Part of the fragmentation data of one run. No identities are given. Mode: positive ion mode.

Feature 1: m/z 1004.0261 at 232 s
234.0106 / 161; 247.1351 / 188; 337.1511 / 109; 415.1154 / 61;
432.1206 / 114; 503.8944 / 119; 589.7755 / 118; 596.7025 / 97;
681.0245 / 66; 743.9756 / 113; 767.8636 / 109; 778.1603 / 111;
863.5894 / 116; 881.6298 / 89; 910.7383 / 84; 943.9908 / 1000;
944.1250 / 131; 944.9743 / 192

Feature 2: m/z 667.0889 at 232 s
229.9251 / 147; 247.9607 / 142; 267.0902 / 99; 277.1062 / 95;
279.8934 / 99; 292.9306 / 130; 352.9740 / 93; 374.9537 / 115;
426.6638 / 110; 469.0445 / 89; 471.3970 / 118; 540.0221 / 107;
548.8362 / 141; 593.0828 / 89; 622.0303 / 1000; 622.1166 / 125;
623.0339 / 191; 664.8777 / 112

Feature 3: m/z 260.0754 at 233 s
91.0428 / 591; 166.0298 / 405; 167.0113 / 182; 167.0294 / 237;
169.0054 / 274; 176.1010 / 168; 184.0592 / 288; 192.1239 / 372;
200.9313 / 62; 225.1908 / 329; 237.0763 / 226; 240.0682 / 1000;
240.2534 / 259; 258.0645 / 339; 258.0849 / 668

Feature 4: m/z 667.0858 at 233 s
207.1028 / 184; 274.9344 / 121; 369.0893 / 141; 370.8220 / 165;
408.9628 / 111; 411.9843 / 126; 413.2076 / 169; 413.2522 / 191;
446.8127 / 143; 471.1716 / 119; 494.8109 / 137; 523.8803 / 169;
531.6580 / 221; 540.0083 / 156; 580.7170 / 115; 588.0139 / 108;
622.0323 / 1000; 623.0290 / 193

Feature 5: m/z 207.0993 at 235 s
160.9494 / 61; 161.0870 / 84; 165.1011 / 75; 166.9518 / 72;
173.1174 / 82; 177.0900 / 1000; 177.1468 / 139; 178.0287 / 60;
178.0876 / 82; 191.0713 / 89; 207.1012 / 56

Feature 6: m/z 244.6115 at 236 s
136.9840 / 910; 180.9261 / 320; 190.0511 / 870; 202.9331 / 1000;
227.1285 / 670; 238.0827 / 700

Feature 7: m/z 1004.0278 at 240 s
82.9495 / 175; 509.8138 / 118; 528.8495 / 89; 533.9016 / 118;
599.9324 / 111; 622.7272 / 141; 777.8149 / 93; 779.3881 / 91;
842.6984 / 105; 859.7795 / 109; 872.6392 / 89; 897.0554 / 94;
910.8713 / 130; 915.1487 / 155; 930.6468 / 105; 932.8196 / 109;
943.9924 / 1000; 945.0115 / 255

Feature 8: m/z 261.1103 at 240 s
177.0275 / 156; 190.0088 / 212; 204.9466 / 225; 218.9331 / 179;
259.0699 / 222; 261.1105 / 1000

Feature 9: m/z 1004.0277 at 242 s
424.2399 / 117; 443.2277 / 242; 513.0801 / 164; 542.7361 / 146;
556.6039 / 99; 566.8158 / 105; 572.0422 / 119; 634.9622 / 97;
709.8300 / 117; 781.5598 / 135; 808.8883 / 134; 881.9612 / 119;
894.9482 / 126; 921.9847 / 99; 930.9920 / 130; 943.9858 / 1000;
945.0213 / 200; 946.0057 / 117

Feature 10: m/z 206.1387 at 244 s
177.0877 / 131; 188.0353 / 98; 206.1421 / 1000

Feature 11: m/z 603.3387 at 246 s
177.0880 / 983; 195.0972 / 375; 206.0005 / 283; 207.0999 / 924;
223.1363 / 253; 227.1278 / 291; 230.1180 / 346; 257.1391 / 279;
283.1668 / 371; 301.1634 / 418; 315.1754 / 1000; 326.0364 / 371;
339.0194 / 308; 459.8050 / 262; 477.2485 / 316; 537.2536 / 375;
561.0720 / 380; 578.8437 / 350

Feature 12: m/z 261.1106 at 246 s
111.1165 / 158; 141.0619 / 196; 190.1034 / 53; 206.9193 / 75;
216.2285 / 166; 219.0394 / 46; 236.9521 / 51; 259.0560 / 135;
259.2483 / 180; 261.1079 / 1000

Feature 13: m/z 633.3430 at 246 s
129.0522 / 216; 207.0984 / 640; 208.1108 / 271; 236.9674 / 301;
239.1239 / 409; 269.1347 / 208; 283.1533 / 669; 302.8400 / 245;
315.1783 / 1000; 329.8040 / 338; 450.9994 / 219; 522.2737 / 223;
532.0009 / 216; 539.2750 / 212; 540.2730 / 223; 569.2792 / 334;
569.3290 / 245; 601.3162 / 394

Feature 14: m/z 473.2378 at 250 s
111.0657 / 41; 208.1024 / 236; 269.1883 / 227; 287.8475 / 117;
299.0359 / 177; 301.1924 / 155; 308.2195 / 162; 312.1481 / 86;
359.8603 / 198; 381.1965 / 348; 411.1243 / 126; 413.2090 / 110;
414.2836 / 126; 420.1437 / 72; 426.9099 / 115; 471.0853 / 189;
473.2384 / 1000

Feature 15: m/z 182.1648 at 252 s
97.9689 / 625; 113.9652 / 205; 141.9592 / 1000; 142.1854 / 47;
143.1058 / 64; 147.1141 / 103; 157.9688 / 130; 159.9692 / 152;
159.9936 / 118; 171.0540 / 156; 176.0513 / 85

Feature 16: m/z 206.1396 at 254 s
102.0525 / 255; 153.9798 / 368; 165.1422 / 252; 183.1496 / 55;
206.1425 / 1000

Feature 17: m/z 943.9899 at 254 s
225.2036 / 69; 266.7847 / 90; 336.7418 / 44; 431.0092 / 73;
540.8401 / 60; 551.9656 / 60; 553.9332 / 66; 571.1249 / 44;
637.9778 / 72; 659.4191 / 75; 667.0668 / 55; 749.9495 / 116;
771.1156 / 58; 781.8885 / 109; 796.0263 / 63; 843.6583 / 98;
906.3091 / 46; 943.9826 / 1000

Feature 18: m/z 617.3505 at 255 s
165.0862 / 252; 177.0897 / 412; 195.0964 / 335; 207.0977 / 459;
208.1012 / 49; 222.9844 / 48; 271.1510 / 312; 272.1588 / 48;
283.1521 / 363; 284.1541 / 61; 285.1763 / 69; 315.1736 / 55;
359.2047 / 242; 360.2112 / 51; 521.2772 / 57; 553.3044 / 66;
585.3198 / 1000; 586.3283 / 309

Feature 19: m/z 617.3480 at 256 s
163.0715 / 90; 165.0870 / 191; 177.0890 / 164; 195.1005 / 470;
207.0952 / 390; 208.1086 / 78; 239.1248 / 146; 271.1527 / 160;
283.1497 / 417; 285.1732 / 87; 359.2043 / 286; 360.2087 / 178;
363.8790 / 91; 377.2160 / 114; 455.7920 / 83; 553.2849 / 125;
585.3213 / 1000; 586.3210 / 333

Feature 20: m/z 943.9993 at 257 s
166.0477 / 87; 198.1072 / 120; 253.1002 / 111; 260.0536 / 111;
337.1696 / 100; 342.0789 / 121; 399.2059 / 142; 548.7856 / 76;
642.8105 / 105; 740.0209 / 118; 789.9895 / 113; 802.3912 / 131;
825.2400 / 144; 864.0212 / 90; 865.1262 / 94; 899.1983 / 103;
927.9226 / 76; 943.9969 / 1000

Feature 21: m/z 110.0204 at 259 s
87.0051 / 1000; 90.0072 / 677; 99.0096 / 625

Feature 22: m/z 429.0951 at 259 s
131.0720 / 59; 151.0669 / 51; 167.0164 / 472; 184.0404 / 103;
208.1026 / 50; 211.0535 / 67; 226.0555 / 94; 239.1275 / 52;
276.0837 / 53; 310.1518 / 65; 351.0393 / 49; 367.0811 / 80;
387.0928 / 52; 388.1279 / 62; 392.0780 / 51; 403.2664 / 54;
427.2288 / 55; 429.0948 / 1000

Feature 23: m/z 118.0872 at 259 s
118.0861 / 1000; 118.1340 / 135; 118.2296 / 49

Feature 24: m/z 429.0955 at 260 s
107.0507 / 22; 139.0194 / 48; 153.0537 / 21; 167.0161 / 132;
168.0171 / 22; 184.0407 / 26; 202.0328 / 24; 207.0950 / 31;
212.0435 / 22; 226.0493 / 27; 227.0517 / 21; 228.0505 / 30;
244.0628 / 29; 262.0726 / 41; 348.1944 / 23; 367.0753 / 59;
387.0868 / 21; 429.0946 / 1000

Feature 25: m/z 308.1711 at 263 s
136.0532 / 244; 163.0704 / 495; 165.0881 / 104; 172.1184 / 215;
177.0898 / 1000; 182.9829 / 179; 196.0904 / 316; 205.0625 / 251;
207.0986 / 472; 223.1192 / 244; 269.3022 / 205; 283.0457 / 166;
291.1324 / 166; 303.1478 / 260

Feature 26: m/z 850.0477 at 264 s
143.0568 / 153; 148.9466 / 185; 205.0936 / 151; 245.9500 / 234;
442.1564 / 118; 443.1755 / 243; 451.9598 / 129; 523.8183 / 168;
543.9840 / 133; 560.0909 / 153; 589.1683 / 194; 675.9873 / 120;
694.3590 / 129; 697.4342 / 133; 769.4855 / 123; 807.9935 / 1000;
809.0255 / 228; 850.0402 / 966

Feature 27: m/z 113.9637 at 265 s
113.0729 / 120; 113.9634 / 687; 114.0920 / 1000; 114.1187 / 180

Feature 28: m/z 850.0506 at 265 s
200.8991 / 136; 228.1264 / 218; 269.1722 / 152; 320.9188 / 111;
369.0876 / 104; 372.0965 / 101; 426.8557 / 135; 469.0255 / 104;
553.9231 / 90; 563.9559 / 167; 675.9797 / 104; 680.8640 / 169;
739.6617 / 124; 752.0540 / 99; 756.6007 / 90; 758.2930 / 90;
808.0059 / 1000; 809.0106 / 123

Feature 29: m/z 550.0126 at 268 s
115.9572 / 708; 199.9887 / 315; 237.8653 / 479; 321.1764 / 402;
321.9260 / 242; 341.9287 / 247; 410.7296 / 370; 442.9998 / 338;
450.8828 / 187; 462.6713 / 201; 483.0004 / 292; 499.0496 / 219;
527.0029 / 1000; 527.5248 / 219; 533.8926 / 356; 535.6461 / 205;
538.4893 / 507; 543.9719 / 375

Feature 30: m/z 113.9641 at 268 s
100.9405 / 59; 113.9630 / 1000

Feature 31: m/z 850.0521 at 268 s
221.9901 / 113; 299.1192 / 114; 342.9142 / 104; 437.1768 / 127;
450.9717 / 95; 485.2142 / 89; 534.2194 / 113; 543.9592 / 95;
558.0937 / 104; 563.9583 / 97; 564.9562 / 97; 583.9969 / 92;
624.8943 / 102; 789.9519 / 134; 803.9978 / 111; 807.9990 / 1000;
808.1305 / 102; 809.0035 / 255

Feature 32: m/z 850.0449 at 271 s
198.0764 / 107; 236.9530 / 116; 238.9545 / 107; 344.0938 / 122;
377.6768 / 139; 386.1215 / 116; 419.2572 / 112; 613.6205 / 195;
635.9594 / 210; 655.9791 / 127; 662.9487 / 127; 689.0791 / 127;
696.0377 / 112; 779.8514 / 120; 807.9980 / 1000; 808.9567 / 107;
809.0234 / 360; 850.0447 / 526

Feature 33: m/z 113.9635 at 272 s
104.0084 / 230; 113.9650 / 1000

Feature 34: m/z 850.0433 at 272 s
212.1430 / 147; 226.1069 / 131; 227.9225 / 115; 297.9245 / 138;
324.2625 / 118; 333.0973 / 99; 370.6861 / 93; 419.9956 / 115;
439.7753 / 101; 469.9033 / 158; 618.8940 / 102; 648.0051 / 90;
675.9287 / 86; 699.9470 / 88; 807.9941 / 1000; 808.9949 / 139;
836.9457 / 98; 850.0466 / 269

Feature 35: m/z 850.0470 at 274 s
236.9587 / 99; 245.9205 / 137; 264.0514 / 99; 344.9317 / 135;
531.1125 / 122; 543.9541 / 107; 570.2825 / 146; 619.4320 / 144;
642.2665 / 122; 655.9686 / 88; 656.9774 / 158; 675.9848 / 158;
720.8353 / 90; 739.9186 / 99; 808.0024 / 1000; 808.1246 / 135;
844.6326 / 146; 850.0533 / 326

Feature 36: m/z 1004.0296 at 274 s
208.1004 / 257; 330.9025 / 138; 363.0286 / 218; 414.1635 / 156;
447.0440 / 114; 461.8433 / 127; 485.9789 / 145; 542.0933 / 110;
550.0393 / 165; 688.8596 / 136; 769.1534 / 116; 841.9099 / 121;
877.7194 / 127; 939.3307 / 211; 943.9950 / 1000; 944.9712 / 165;
945.0118 / 136; 985.0048 / 130

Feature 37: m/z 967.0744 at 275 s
312.9931 / 51; 321.9326 / 62; 335.0668 / 49; 342.1572 / 38;
452.9322 / 51; 501.9684 / 49; 565.9557 / 56; 644.8309 / 37;
677.9641 / 48; 678.0226 / 56; 730.2142 / 45; 769.4265 / 46;
789.9824 / 111; 830.8253 / 61; 922.0091 / 1000; 923.0227 / 163;
927.3782 / 43; 927.4180 / 48

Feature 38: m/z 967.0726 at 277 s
248.9121 / 22; 301.9082 / 23; 404.7092 / 22; 412.9214 / 27;
451.9523 / 26; 477.4980 / 22; 545.9542 / 19; 563.9603 / 24;
638.4061 / 20; 692.8255 / 28; 726.1163 / 31; 789.9982 / 102;
794.8313 / 23; 824.8325 / 24; 922.0117 / 1000; 922.9995 / 193;
924.0120 / 56; 927.6752 / 24

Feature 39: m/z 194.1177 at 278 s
82.0683 / 358; 83.0723 / 1000; 94.0748 / 213; 134.0689 / 52;
154.9640 / 475; 194.1151 / 701

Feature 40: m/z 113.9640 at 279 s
82.0068 / 56; 113.9654 / 1000

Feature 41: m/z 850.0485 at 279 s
228.1322 / 316; 230.1321 / 204; 243.9466 / 201; 248.9094 / 237;
288.0050 / 277; 299.9245 / 295; 324.9212 / 301; 326.9670 / 201;
407.1624 / 228; 494.7945 / 210; 507.8323 / 237; 571.9543 / 207;
642.0989 / 210; 808.0116 / 894; 809.0234 / 304; 815.1699 / 219;
832.9128 / 228; 850.0437 / 1000

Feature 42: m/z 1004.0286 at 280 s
363.1739 / 148; 371.0811 / 104; 481.0634 / 106; 569.0902 / 134;
570.7587 / 89; 616.7199 / 108; 675.9803 / 106; 688.6996 / 175;
735.9756 / 167; 740.6932 / 106; 789.8646 / 108; 805.9323 / 120;
833.4901 / 183; 891.8777 / 118; 943.9874 / 1000; 944.9960 / 295;
946.0331 / 122; 956.4662 / 104

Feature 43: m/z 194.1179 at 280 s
107.9604 / 323; 163.0621 / 235; 194.1152 / 1000

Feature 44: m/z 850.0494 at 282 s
140.0704 / 182; 415.0488 / 133; 519.0515 / 121; 523.9526 / 121;
543.9543 / 259; 564.9745 / 133; 594.6842 / 145; 602.0172 / 128;
640.8405 / 116; 663.2028 / 145; 665.2437 / 143; 675.9787 / 276;
691.3351 / 153; 760.8314 / 121; 788.2109 / 140; 808.0076 / 1000;
808.0968 / 201; 808.9943 / 182

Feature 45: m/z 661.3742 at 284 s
163.0688 / 242; 177.0843 / 541; 207.0961 / 316; 208.1025 / 177;
224.9107 / 161; 239.1252 / 614; 253.1432 / 278; 283.1493 / 370;
284.1516 / 122; 315.1737 / 276; 359.2034 / 761; 360.2040 / 135;
597.3238 / 379; 598.3135 / 237; 622.9763 / 121; 629.3522 / 1000;
630.3452 / 337; 631.3548 / 215

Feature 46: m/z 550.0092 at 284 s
114.9704 / 204; 203.1081 / 259; 216.0466 / 228; 241.1953 / 181;
243.1048 / 264; 258.0701 / 204; 278.9018 / 228; 299.2568 / 249;
300.3079 / 191; 353.0288 / 217; 436.9625 / 183; 455.1754 / 199;
478.1735 / 236; 485.5400 / 207; 494.0353 / 225; 526.9971 / 1000;
527.5074 / 238; 528.9932 / 215

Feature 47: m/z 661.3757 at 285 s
163.0735 / 362; 164.0773 / 267; 168.0430 / 174; 177.0854 / 952;
207.0942 / 784; 208.0927 / 421; 219.1068 / 208; 239.1261 / 503;
284.1520 / 393; 285.1626 / 379; 329.1963 / 197; 347.1979 / 180;
359.1985 / 185; 597.3174 / 767; 598.3537 / 185; 620.8259 / 194;
629.3503 / 1000; 630.3560 / 348

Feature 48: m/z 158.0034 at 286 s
97.9665 / 66; 106.9889 / 300; 114.0905 / 240; 116.9717 / 339;
116.9896 / 303; 124.9838 / 201; 125.0038 / 480; 130.0106 / 240;
139.1095 / 195; 158.0032 / 1000

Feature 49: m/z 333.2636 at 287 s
95.0505 / 254; 97.9932 / 293; 137.0942 / 289; 149.0584 / 332;
173.1138 / 207; 183.1372 / 309; 184.1731 / 258; 203.1276 / 262;
217.1435 / 234; 228.1225 / 414; 251.2333 / 270; 251.8489 / 195;
259.2541 / 262; 279.2295 / 1000; 295.2328 / 219; 297.2527 / 406;
316.1345 / 250; 317.0972 / 188

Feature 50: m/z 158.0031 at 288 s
85.9253 / 161; 113.9855 / 171; 116.9730 / 497; 116.9906 / 295;
125.0007 / 382; 139.9603 / 292; 148.0370 / 283; 158.0029 / 1000

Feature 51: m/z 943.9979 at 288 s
218.9101 / 653; 300.8712 / 907; 376.8578 / 893; 585.1375 / 853;
621.7025 / 640; 622.9752 / 640; 629.3611 / 733; 642.9117 / 773;
676.1985 / 1000; 725.2431 / 707; 744.1444 / 573; 776.7080 / 600;
813.0047 / 880; 823.0859 / 760; 842.9191 / 600; 849.9293 / 893;
883.0891 / 826; 941.7373 / 720

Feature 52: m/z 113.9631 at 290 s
90.9470 / 609; 113.9669 / 1000

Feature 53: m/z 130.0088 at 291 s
86.0215 / 1000; 88.9777 / 496; 106.9908 / 453; 130.0084 / 460

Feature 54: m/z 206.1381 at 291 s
126.0982 / 286; 163.9534 / 122; 164.1377 / 38; 165.0167 / 257;
170.1255 / 260; 188.1239 / 143; 206.1359 / 1000

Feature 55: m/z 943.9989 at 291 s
203.0487 / 168; 281.1387 / 204; 412.1053 / 184; 429.2079 / 276;
455.0339 / 155; 538.8151 / 155; 613.5938 / 319; 657.0127 / 188;
720.9504 / 115; 721.7438 / 220; 738.7410 / 125; 742.8777 / 148;
844.2988 / 174; 848.2875 / 286; 858.7776 / 184; 937.5356 / 299;
939.4316 / 118; 943.9873 / 1000

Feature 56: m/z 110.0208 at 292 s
87.0011 / 602; 99.0136 / 1000; 105.0123 / 707

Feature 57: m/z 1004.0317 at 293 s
153.0889 / 132; 181.0530 / 128; 253.1365 / 145; 374.8728 / 160;
401.0584 / 108; 418.9860 / 94; 485.2144 / 88; 561.2601 / 148;
582.6596 / 117; 747.0582 / 86; 795.0939 / 135; 823.9251 / 80;
829.6129 / 92; 850.6204 / 86; 943.9860 / 1000; 944.9867 / 137;
945.2067 / 105; 983.1641 / 105

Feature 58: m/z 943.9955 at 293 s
237.0782 / 81; 458.0379 / 120; 477.9420 / 122; 535.0486 / 108;
561.0247 / 217; 574.0768 / 154; 758.7247 / 97; 776.6516 / 81;
778.5343 / 129; 789.3782 / 159; 801.9142 / 122; 815.6712 / 122;
818.7307 / 154; 821.9528 / 106; 919.0208 / 76; 924.9493 / 152;
938.7090 / 92; 943.9823 / 1000

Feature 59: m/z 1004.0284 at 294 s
181.0948 / 176; 282.0273 / 276; 296.2466 / 48; 363.1622 / 207;
373.0318 / 168; 435.9461 / 153; 470.0174 / 51; 659.8135 / 114;
762.8714 / 159; 781.4594 / 139; 840.4656 / 153; 841.0579 / 241;
845.3304 / 165; 943.8986 / 99; 943.9921 / 1000; 944.9847 / 236;
945.9259 / 142; 952.3442 / 43

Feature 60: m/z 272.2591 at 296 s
104.0689 / 120; 159.1121 / 20; 183.1761 / 27; 232.1384 / 20;
237.2172 / 25; 238.1875 / 14; 253.0896 / 38; 255.2365 / 24;
256.1919 / 34; 272.2591 / 1000

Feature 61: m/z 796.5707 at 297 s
209.1278 / 10; 292.2057 / 28; 294.1891 / 14; 302.1862 / 16;
317.1648 / 11; 376.2163 / 18; 376.2579 / 757; 377.2612 / 180;
378.2617 / 26; 379.2690 / 18; 394.2901 / 15; 398.2368 / 27;
421.3158 / 1000; 422.2690 / 13; 422.3194 / 258; 423.3214 / 48;
519.9756 / 11

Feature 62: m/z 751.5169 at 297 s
207.0964 / 92; 229.0745 / 52; 267.1407 / 60; 302.1996 / 55;
326.2740 / 87; 345.1863 / 54; 359.1946 / 79; 376.2577 / 1000;
376.2952 / 174; 376.3501 / 85; 377.2606 / 369; 394.2786 / 94;
541.2171 / 59; 546.3741 / 66; 557.9084 / 57; 622.0579 / 57;
639.4377 / 60; 730.3634 / 56

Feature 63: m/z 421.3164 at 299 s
178.0874 / 57; 179.9877 / 71; 211.9665 / 51; 218.1503 / 88;
275.1772 / 51; 284.1637 / 60; 292.2032 / 98; 293.1974 / 57;
302.1929 / 59; 324.8411 / 54; 331.1146 / 66; 339.2105 / 69;
361.0801 / 49; 376.2586 / 1000; 377.2646 / 161; 394.2650 / 55;
404.2501 / 66; 421.3147 / 467

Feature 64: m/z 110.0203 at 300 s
87.0024 / 152; 99.0163 / 139; 99.9488 / 44; 110.0204 / 1000

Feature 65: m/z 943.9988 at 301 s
79.0162 / 225; 207.0945 / 359; 238.0120 / 264; 318.3545 / 312;
331.1689 / 283; 370.8793 / 275; 403.3360 / 199; 442.8039 / 210;
491.1710 / 203; 495.0061 / 257; 598.0461 / 167; 640.7208 / 170;
784.7366 / 203; 806.9254 / 177; 831.5807 / 177; 856.7620 / 163;
868.9621 / 235; 944.0072 / 1000

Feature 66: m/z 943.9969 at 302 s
125.0576 / 110; 259.0449 / 132; 379.2077 / 125; 392.9875 / 95;
441.7007 / 91; 441.8187 / 84; 468.1839 / 99; 510.0048 / 106;
519.7708 / 110; 674.1064 / 123; 688.9894 / 115; 698.9752 / 112;
701.7563 / 171; 732.1721 / 115; 743.1561 / 91; 841.8198 / 80;
879.5665 / 104; 943.9962 / 1000

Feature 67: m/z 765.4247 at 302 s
165.0881 / 358; 177.0936 / 423; 207.0946 / 633; 283.1491 / 1000;
306.8538 / 175; 329.1988 / 473; 330.2075 / 204; 359.2076 / 550;
413.1840 / 189; 475.2202 / 266; 542.8908 / 163; 551.3033 / 293;
554.0179 / 180; 555.0530 / 172; 580.6956 / 213; 603.9745 / 210;
627.3150 / 213; 684.5955 / 198

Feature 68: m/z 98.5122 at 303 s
98.5126 / 1000

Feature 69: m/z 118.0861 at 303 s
116.9507 / 17; 118.0628 / 124; 118.0873 / 1000

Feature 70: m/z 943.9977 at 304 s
223.1109 / 160; 278.9121 / 121; 335.9819 / 181; 421.2349 / 189;
438.1956 / 165; 519.7933 / 183; 544.5540 / 212; 571.3120 / 132;
571.9729 / 152; 614.9814 / 171; 811.2199 / 168; 825.2885 / 145;
869.3719 / 163; 876.9807 / 158; 883.4757 / 129; 906.5015 / 145;
927.3873 / 134; 943.9883 / 1000

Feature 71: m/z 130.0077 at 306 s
91.1174 / 116; 99.0093 / 66; 108.0181 / 332; 110.0216 / 506;
111.0227 / 208; 113.9574 / 191; 119.0143 / 295; 130.0059 / 1000

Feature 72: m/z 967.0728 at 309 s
170.0647 / 81; 246.0110 / 79; 282.0568 / 65; 337.1762 / 77;
339.9353 / 64; 355.1515 / 66; 423.3230 / 78; 453.9352 / 88;
624.2573 / 61; 671.4002 / 57; 789.9877 / 116; 790.9943 / 62;
852.8228 / 62; 886.7343 / 112; 921.0873 / 61; 922.0143 / 1000;
923.0068 / 210; 924.0222 / 76

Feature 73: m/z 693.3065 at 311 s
163.0747 / 63; 207.0965 / 132; 245.1821 / 31; 282.2759 / 38;
283.1535 / 81; 315.1931 / 60; 360.1989 / 39; 404.0750 / 32;
417.9777 / 49; 437.1910 / 1000; 438.1497 / 43; 438.1955 / 338;
439.2003 / 53; 572.0797 / 32; 627.3587 / 38; 637.1573 / 38;
659.3687 / 54; 660.3759 / 49

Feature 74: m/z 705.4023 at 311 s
177.0885 / 465; 178.0909 / 67; 207.0982 / 899; 208.1013 / 91;
253.1414 / 54; 283.1508 / 907; 284.1537 / 134; 301.1588 / 18;
329.1926 / 32; 359.2029 / 1000; 360.2056 / 155; 361.2095 / 19;
377.2144 / 117; 437.1872 / 16; 597.3162 / 12; 673.3730 / 936;
674.3751 / 244; 675.3787 / 55

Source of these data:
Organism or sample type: Homo sapiens
MS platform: maXis
Preparation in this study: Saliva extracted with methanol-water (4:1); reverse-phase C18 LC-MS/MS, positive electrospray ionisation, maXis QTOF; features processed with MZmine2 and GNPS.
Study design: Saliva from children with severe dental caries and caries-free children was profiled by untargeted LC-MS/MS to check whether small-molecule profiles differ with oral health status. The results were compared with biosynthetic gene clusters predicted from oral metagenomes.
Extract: methanol-water (4:1)
Method: C18 reverse phase, ESI positive, maXis
Clinical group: severe dental caries
Dentition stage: Mixed
Material: saliva
Study: Children Saliva
